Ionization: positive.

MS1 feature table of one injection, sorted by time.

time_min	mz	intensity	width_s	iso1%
10.46	289.847	1.1e1	13	-
10.47	159.968	1.2e1	10	-
10.49	116.962	1.8e1	13	-
10.49	159.964	1.7e1	8	-
10.49	211.430	8.1e0	7	-
10.49	393.788	8.1e0	6	-
10.49	128.029	6.1e0	8	-
10.51	181.924	2.2e1	12	-
10.51	195.992	6.1e0	10	-
10.51	211.931	5.1e0	8	-
10.53	135.968	2.3e1	5	-
10.53	124.960	1.7e1	20	-
10.53	174.958	8.1e0	9	-
10.54	185.924	2.4e1	18	-
10.54	109.970	1.7e1	26	-
10.54	153.131	1.6e1	7	-
10.54	103.963	1.0e1	9	-
10.56	128.954	1.8e1	7	-
10.56	144.961	1.1e1	6	-
10.56	101.240	8.1e0	8	-
10.58	100.474	8.4e0	11	-
10.59	368.299	1.7e1	9	-
10.61	158.002	1.3e1	18	-
10.61	118.960	1.2e1	12	-
10.63	291.888	1.2e1	10	-
10.63	286.903	8.1e0	11	-
10.64	189.928	1.3e1	9	-
10.66	100.954	2.0e1	9	-
10.66	153.959	1.9e1	12	-
10.66	106.519	6.1e0	14	-
10.68	223.987	1.0e1	11	-
10.68	109.514	1.0e1	11	-
10.68	110.016	9.1e0	14	-
10.68	171.149	7.1e0	13	-
10.70	103.958	1.0e1	19	-
10.70	270.889	6.1e0	9	-
10.71	112.956	2.0e1	8	-
10.71	174.958	1.2e1	8	-
10.71	108.965	9.2e0	12	-
10.71	110.980	9.1e0	7	-
